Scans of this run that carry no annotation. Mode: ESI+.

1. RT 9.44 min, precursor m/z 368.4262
123.0419 [10], 368.4247 [100]

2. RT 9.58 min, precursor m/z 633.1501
73.0461 [2], 95.0868 [1], 207.0368 [1], 223.0635 [4], 225.0500 [1], 242.8476 [1], 255.1189 [1], 269.0033 [1], 283.0484 [2], 283.2625 [1], 285.0147 [3], 286.0085 [1], 287.0083 [1], 299.0630 [4], 300.0645 [2], 325.1584 [1], 355.0698 [3], 356.0667 [3], 357.0687 [5], 358.0726 [2], 359.0454 [1], 360.0302 [1], 373.1020 [1], 631.4450 [2], 633.1497 [100]

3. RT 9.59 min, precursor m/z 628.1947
73.0475 [7], 137.0580 [6], 149.0452 [8], 223.0640 [58], 224.0664 [11], 225.0435 [27], 226.0450 [8], 266.9973 [17], 281.0530 [23], 282.0533 [5], 285.0114 [30], 286.0119 [8], 297.0778 [7], 299.0622 [40], 300.0601 [9], 341.0145 [18], 342.0211 [6], 355.0704 [100], 356.0705 [27], 357.0686 [22], 359.0305 [18], 360.0305 [6], 371.1037 [19], 373.0881 [5], 429.0912 [12], 625.0386 [16], 625.4018 [6], 626.3287 [5]

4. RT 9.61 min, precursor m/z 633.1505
73.0471 [2], 223.0616 [2], 225.0567 [2], 227.0401 [1], 242.8506 [2], 268.9983 [1], 283.2618 [1], 285.0103 [2], 287.0051 [2], 299.0625 [2], 301.0509 [1], 304.1957 [1], 355.0725 [4], 356.0681 [3], 357.0715 [4], 358.0689 [3], 373.0950 [2], 431.0843 [1], 631.4203 [2], 633.1515 [100]

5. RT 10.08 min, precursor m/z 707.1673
184.8898 [1], 223.0657 [2], 225.0406 [1], 281.1394 [1], 282.0476 [2], 283.0487 [2], 283.1167 [2], 284.8067 [1], 307.1540 [2], 342.0207 [2], 355.0715 [1], 356.0721 [2], 357.0646 [3], 705.5373 [2], 707.1670 [100]

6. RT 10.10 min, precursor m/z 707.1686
73.0475 [1], 223.0647 [2], 224.0617 [1], 225.0555 [2], 268.0011 [1], 283.0488 [1], 299.0618 [2], 300.0621 [1], 301.0663 [1], 302.0631 [1], 355.0661 [4], 356.0716 [3], 357.0698 [4], 358.0633 [1], 359.0337 [1], 360.0279 [1], 361.0276 [1], 371.1001 [1], 431.0783 [1], 690.7196 [1], 704.4013 [1], 705.4780 [1], 707.1683 [100]

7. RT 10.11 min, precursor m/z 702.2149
149.0453 [8], 223.0613 [43], 224.0650 [15], 225.0461 [10], 267.0005 [10], 281.0488 [14], 282.0558 [7], 285.0118 [28], 286.0103 [9], 287.0062 [8], 297.0792 [16], 299.0616 [23], 300.0623 [13], 341.0237 [13], 342.0183 [8], 355.0691 [100], 356.0694 [45], 357.0565 [9], 359.0270 [50], 360.0292 [13], 361.0303 [11], 371.1007 [30], 372.1027 [14], 373.0911 [8], 429.0886 [23], 431.0868 [9], 445.1158 [6], 699.6097 [6]

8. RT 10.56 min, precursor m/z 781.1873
73.0479 [2], 82.9455 [1], 137.0582 [1], 149.0470 [1], 223.0634 [2], 225.0584 [1], 239.0916 [2], 242.8381 [1], 281.0536 [2], 285.0094 [3], 299.0609 [3], 300.0602 [3], 301.0555 [2], 341.0180 [2], 342.0209 [2], 355.0717 [5], 356.0711 [5], 357.0714 [7], 358.0680 [3], 359.0252 [3], 360.0271 [2], 361.0299 [1], 371.1037 [2], 373.0949 [2], 430.0887 [2], 446.1205 [2], 779.5406 [2], 781.1870 [100]

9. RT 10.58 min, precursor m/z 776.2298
149.0445 [9], 184.0751 [10], 223.0649 [27], 224.0632 [5], 225.0441 [10], 239.0961 [9], 267.0011 [5], 281.0504 [17], 282.0536 [5], 285.0092 [11], 297.0832 [12], 298.0842 [6], 299.0622 [38], 300.0638 [9], 301.0578 [4], 341.0160 [17], 355.0696 [100], 356.0706 [36], 357.0669 [26], 359.0275 [26], 360.0247 [7], 371.1033 [30], 372.1048 [8], 373.0990 [6], 429.0888 [19], 430.0843 [9], 431.0910 [6], 445.1189 [11]

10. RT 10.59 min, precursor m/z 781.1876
123.0416 [2], 149.0459 [2], 223.0639 [2], 224.0640 [2], 225.0466 [2], 281.0514 [2], 284.8116 [3], 285.0144 [2], 287.0057 [2], 297.0804 [1], 299.0624 [3], 300.0645 [2], 301.0576 [2], 341.0186 [3], 342.7722 [2], 343.0172 [2], 355.0693 [7], 356.0676 [4], 357.0668 [7], 359.0294 [2], 360.0297 [3], 361.0276 [2], 371.1010 [3], 372.1017 [2], 373.0930 [3], 430.0902 [3], 431.0869 [2], 781.1867 [100]

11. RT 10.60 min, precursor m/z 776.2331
73.0466 [9], 149.0452 [12], 184.0732 [10], 190.9056 [7], 223.0626 [27], 224.0640 [11], 225.0457 [12], 281.0522 [17], 285.0074 [20], 297.0832 [11], 299.0601 [49], 300.0613 [8], 341.0143 [9], 343.0200 [6], 355.0708 [100], 356.0740 [30], 357.0688 [21], 358.0735 [6], 359.0290 [39], 360.0300 [9], 371.1021 [43], 372.1048 [16], 373.0965 [7], 415.0394 [6], 429.0875 [17], 430.0831 [11], 431.0838 [12], 445.1185 [10]

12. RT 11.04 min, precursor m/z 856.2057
137.0529 [4], 283.0454 [3], 285.0148 [3], 299.0572 [6], 301.0601 [6], 341.0185 [3], 355.0682 [10], 356.0649 [12], 357.0671 [15], 358.0654 [5], 359.0312 [6], 371.1053 [4], 372.1047 [5], 373.1001 [6], 431.0747 [3], 856.2078 [100]

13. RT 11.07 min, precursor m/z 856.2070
251.1229 [5], 285.0108 [4], 295.1473 [6], 300.0619 [6], 355.0691 [15], 356.0766 [9], 357.0689 [14], 358.0686 [13], 359.0269 [6], 361.0349 [6], 372.1017 [5], 373.0968 [4], 407.1699 [4], 425.2165 [4], 856.2066 [100]

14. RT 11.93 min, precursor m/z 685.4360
685.4354 [100]

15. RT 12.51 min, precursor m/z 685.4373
90.9779 [5], 123.0411 [4], 129.9891 [4], 132.9875 [3], 158.9640 [5], 175.0352 [4], 177.0895 [7], 179.1052 [3], 181.0804 [8], 193.0851 [5], 197.0797 [4], 209.0758 [4], 216.9225 [5], 226.9500 [7], 239.0860 [4], 295.1525 [4], 329.1566 [4], 683.4327 [7], 683.5568 [3], 683.6420 [5], 685.4378 [100]

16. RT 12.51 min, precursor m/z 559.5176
90.9757 [9], 132.9888 [5], 158.9706 [4], 162.9948 [3], 163.0695 [3], 181.0835 [6], 209.0768 [4], 211.0932 [6], 216.9210 [5], 251.1295 [3], 295.1504 [4], 323.1524 [3], 333.1700 [3], 557.3310 [3], 557.4420 [5], 557.4854 [6], 559.5165 [100]

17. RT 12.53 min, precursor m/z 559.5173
90.9769 [3], 137.0543 [3], 147.0042 [4], 148.9823 [3], 158.9635 [6], 181.0882 [4], 182.0907 [3], 195.0969 [4], 197.0777 [6], 216.9250 [3], 226.9532 [3], 251.1243 [3], 341.1595 [3], 355.1622 [4], 557.3759 [4], 557.4250 [5], 557.4818 [6], 559.5163 [100]

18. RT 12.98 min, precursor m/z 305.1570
91.0567 [6], 249.1089 [5], 303.1401 [11], 305.1558 [100]

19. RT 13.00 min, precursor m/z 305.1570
212.2384 [3], 303.1427 [13], 305.1581 [100]

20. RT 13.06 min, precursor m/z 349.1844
80.9471 [4], 213.0077 [3], 275.1087 [4], 291.1183 [3], 293.1331 [7], 305.1629 [3], 347.1678 [21], 349.1841 [100]

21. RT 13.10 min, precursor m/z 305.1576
80.9491 [4], 91.0550 [2], 167.9930 [5], 191.0685 [2], 303.1454 [10], 305.1575 [100]

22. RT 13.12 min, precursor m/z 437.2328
80.9481 [8], 107.9676 [10], 184.8878 [15], 209.0820 [6], 309.1368 [6], 371.1614 [7], 435.2289 [16], 437.2353 [100]

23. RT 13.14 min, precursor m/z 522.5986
80.9475 [2], 82.9462 [3], 90.9779 [4], 158.9648 [4], 181.0813 [2], 184.0734 [2], 184.8864 [3], 191.0318 [2], 216.9227 [5], 226.9518 [4], 242.8510 [2], 249.9185 [3], 270.3137 [4], 519.2651 [2], 522.5979 [100]

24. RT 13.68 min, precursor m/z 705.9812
226.9531 [6], 602.0274 [10], 622.0295 [7], 644.0084 [100], 645.0123 [22], 705.9814 [23]

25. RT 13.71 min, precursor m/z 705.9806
84.9608 [5], 539.9902 [5], 602.0252 [15], 622.0295 [7], 644.0108 [100], 645.0146 [12], 705.9858 [20]

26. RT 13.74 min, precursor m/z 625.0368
477.9892 [4], 540.0063 [12], 558.0174 [4], 622.0286 [100], 623.0325 [18]

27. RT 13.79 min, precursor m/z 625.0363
477.9893 [4], 540.0061 [12], 558.0169 [4], 622.0288 [100], 623.0314 [17]

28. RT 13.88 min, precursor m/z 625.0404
477.9888 [4], 540.0060 [11], 558.0170 [4], 622.0289 [100], 623.0316 [18]

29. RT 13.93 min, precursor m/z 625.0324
477.9901 [4], 540.0060 [11], 558.0162 [4], 622.0286 [100], 623.0316 [18]

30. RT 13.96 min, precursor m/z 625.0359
477.9899 [4], 540.0060 [11], 558.0167 [4], 622.0284 [100], 623.0317 [18]

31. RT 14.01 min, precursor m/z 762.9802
140.0687 [100], 141.0734 [7], 455.9779 [5], 540.0113 [9], 602.0209 [12], 603.0276 [8], 675.9649 [9], 677.9664 [27], 678.9655 [9], 693.9831 [5], 695.9738 [30], 719.9548 [6], 721.9490 [36], 739.9660 [24]

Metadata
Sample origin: Homo sapiens
Instrument: maXis
Study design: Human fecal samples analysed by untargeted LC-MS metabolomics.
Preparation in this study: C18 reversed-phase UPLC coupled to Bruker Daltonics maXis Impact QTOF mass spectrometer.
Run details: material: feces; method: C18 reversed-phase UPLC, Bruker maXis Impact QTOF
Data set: ONR - Human- QTOF
MassIVE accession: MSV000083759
